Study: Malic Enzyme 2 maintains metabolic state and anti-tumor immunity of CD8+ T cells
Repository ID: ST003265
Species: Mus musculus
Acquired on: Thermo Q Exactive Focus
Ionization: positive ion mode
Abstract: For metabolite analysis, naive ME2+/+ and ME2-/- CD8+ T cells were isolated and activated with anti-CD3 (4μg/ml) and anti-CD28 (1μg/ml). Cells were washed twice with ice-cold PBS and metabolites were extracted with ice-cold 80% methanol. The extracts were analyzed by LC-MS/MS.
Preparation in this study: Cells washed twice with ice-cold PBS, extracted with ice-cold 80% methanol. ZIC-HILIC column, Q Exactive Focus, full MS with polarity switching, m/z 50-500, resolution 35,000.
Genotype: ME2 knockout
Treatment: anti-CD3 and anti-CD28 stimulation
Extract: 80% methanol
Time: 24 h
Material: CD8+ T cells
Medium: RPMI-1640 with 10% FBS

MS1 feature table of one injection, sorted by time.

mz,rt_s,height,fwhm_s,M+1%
204.870,861,8.2e5,10,-
372.752,861,5.6e5,9,-
396.791,861,5.2e5,13,-
139.915,861,4.9e5,16,-
156.042,861,4.5e5,13,-
474.765,861,4.5e5,10,-
452.700,861,4.1e5,16,-
488.808,861,3.4e5,12,-
278.830,861,3.4e5,13,-
260.837,861,3.0e5,11,-
508.666,861,2.9e5,10,-
454.698,861,2.8e5,13,-
376.933,861,2.8e5,9,-
374.800,861,2.6e5,19,-
258.878,861,2.4e5,12,-
412.822,861,2.3e5,10,-
166.951,861,2.2e5,13,-
590.612,861,2.2e5,9,-
416.742,861,2.1e5,9,-
375.098,861,2.1e5,8,-
494.768,861,2.0e5,8,-
87.044,861,2.0e5,10,-
430.766,861,2.0e5,8,-
572.742,861,1.9e5,5,-
354.774,861,1.9e5,12,-
456.812,861,1.9e5,8,-
586.785,861,1.8e5,5,-
592.745,861,1.5e5,6,-
318.118,861,1.3e5,10,-
405.009,862,1.9e6,8,9
394.032,862,1.7e6,6,-
584.089,862,1.4e6,6,-
298.814,862,1.3e6,20,-
431.987,862,9.2e5,5,-
236.887,862,8.5e5,21,-
442.965,862,7.3e5,6,-
136.944,862,7.2e5,6,-
176.881,862,6.8e5,10,-
292.854,862,5.6e5,20,-
469.944,862,5.1e5,5,-
300.812,862,4.4e5,17,-
378.786,862,3.5e5,10,-
154.942,862,3.4e5,26,-
676.657,862,3.2e5,9,-
300.946,862,3.2e5,21,-
188.176,862,2.8e5,24,-
422.036,862,2.4e5,5,-
166.914,862,2.1e5,9,-
356.778,862,2.0e5,9,-
627.001,862,2.0e5,5,-
578.699,862,1.6e5,5,-
416.867,862,1.6e5,6,-
214.963,862,1.4e5,12,-
740.029,863,2.0e6,4,23
72.081,863,1.5e6,21,-
162.899,863,1.1e6,23,-
84.911,863,9.4e5,12,-
89.107,863,7.9e5,88,-
354.780,863,5.6e5,18,-
617.981,863,4.8e5,4,-
84.081,863,4.8e5,80,-
580.025,863,4.4e5,5,-
332.789,863,3.1e5,9,-
233.079,863,3.0e5,28,-
436.726,863,2.9e5,17,-
189.052,863,2.2e5,25,-
206.868,863,2.0e5,9,-
98.096,863,1.9e5,10,-
342.782,863,1.8e5,9,-
260.858,863,1.7e5,5,-
660.684,863,1.7e5,5,-
560.726,863,1.6e5,6,-
398.770,863,1.5e5,8,-
391.284,863,1.5e5,5,-
112.931,863,1.5e5,6,-
460.770,863,1.5e5,9,-
340.020,863,1.4e5,5,-
196.918,863,1.2e5,6,-
78.956,865,1.2e6,28,-
415.992,865,1.0e6,6,-
216.868,865,6.3e5,18,-
73.791,865,5.4e5,5,-
686.099,865,5.3e5,6,-
250.843,865,4.4e5,18,-
453.948,865,4.4e5,5,-
724.055,865,3.5e5,5,-
86.909,865,3.4e5,14,-
542.069,865,3.2e5,5,-
334.922,865,2.3e5,9,-
154.005,865,2.1e5,10,-
276.880,865,1.7e5,5,-
524.058,865,1.6e5,5,-
492.692,865,1.5e5,8,-
201.026,865,1.4e5,8,-
125.107,865,1.2e5,9,-
194.877,866,4.3e5,23,-
631.150,866,4.2e5,5,-
282.840,866,4.1e5,8,-
400.019,866,3.8e5,6,-
746.099,866,3.2e5,5,20
